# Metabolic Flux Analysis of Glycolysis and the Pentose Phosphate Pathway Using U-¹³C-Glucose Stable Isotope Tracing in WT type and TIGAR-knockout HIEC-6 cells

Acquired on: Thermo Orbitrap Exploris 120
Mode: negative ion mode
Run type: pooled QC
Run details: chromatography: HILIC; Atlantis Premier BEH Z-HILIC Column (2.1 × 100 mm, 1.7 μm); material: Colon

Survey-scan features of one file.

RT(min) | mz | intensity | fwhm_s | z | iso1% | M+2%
9.37 | 238.836 | 9.5e4 | 143 | - | - | -
9.37 | 337.236 | 2.3e4 | 37 | - | - | -
9.38 | 209.155 | 2.3e5 | 66 | - | - | -
9.38 | 293.176 | 1.4e5 | 74 | - | - | -
9.38 | 190.859 | 6.5e4 | 40 | - | - | -
9.39 | 161.914 | 1.4e5 | 82 | - | - | -
9.39 | 253.217 | 1.4e5 | 59 | - | - | -
9.39 | 241.217 | 9.3e4 | 56 | - | - | -
9.40 | 269.249 | 7.3e4 | 55 | - | - | -
9.40 | 237.916 | 3.9e4 | 39 | - | - | -
9.40 | 167.144 | 3.4e4 | 49 | - | - | -
9.42 | 281.249 | 1.8e5 | 74 | - | - | -
9.42 | 157.123 | 7.9e4 | 80 | 1 | 12 | -
9.42 | 174.887 | 4.5e4 | 41 | - | - | -
9.42 | 248.973 | 4.4e4 | 167 | - | - | -
9.42 | 233.155 | 4.4e4 | 120 | - | - | -
9.42 | 267.233 | 3.2e4 | 44 | - | - | -
9.42 | 269.212 | 2.4e4 | 72 | - | - | -
9.43 | 199.170 | 6.3e4 | 58 | - | - | -
9.43 | 325.184 | 2.5e4 | 53 | - | - | -
9.43 | 256.846 | 1.6e5 | 44 | - | - | -
9.43 | 279.233 | 4.9e4 | 66 | - | - | -
9.44 | 223.036 | 3.2e4 | 59 | - | - | -
9.45 | 225.025 | 1.2e5 | 60 | - | - | -
9.45 | 250.145 | 7.1e4 | 78 | - | - | -
9.45 | 161.936 | 5.0e4 | 36 | - | - | -
9.45 | 156.945 | 4.9e4 | 82 | - | - | -
9.45 | 242.176 | 2.4e4 | 42 | - | - | -
9.46 | 238.913 | 1.5e5 | 44 | - | - | -
9.46 | 227.202 | 1.1e5 | 64 | 1 | 17 | -
9.46 | 192.856 | 4.4e4 | 39 | - | - | -
9.46 | 171.885 | 2.3e4 | 39 | - | - | -
9.47 | 253.145 | 1.4e5 | 66 | 1 | 17 | -
9.47 | 284.268 | 6.9e4 | 68 | 1 | 11 | -
9.47 | 338.761 | 4.8e4 | 44 | - | - | -
9.47 | 234.820 | 3.5e4 | 43 | - | - | -
9.47 | 244.171 | 2.4e4 | 48 | - | - | -
9.48 | 201.906 | 8.5e4 | 38 | - | - | -
9.48 | 178.984 | 2.7e4 | 60 | - | - | -
9.48 | 378.981 | 2.5e4 | 80 | - | - | -
9.49 | 159.939 | 1.8e5 | 46 | - | - | -
9.49 | 236.105 | 5.8e4 | 57 | - | - | -
9.49 | 232.925 | 3.7e4 | 37 | - | - | -
9.49 | 171.139 | 3.2e4 | 51 | - | - | -
9.49 | 276.943 | 2.4e4 | 36 | - | - | -
9.55 | 201.071 | 4.1e4 | 4 | 1 | 14 | -
9.84 | 201.071 | 6.1e4 | 3 | 1 | 16 | -
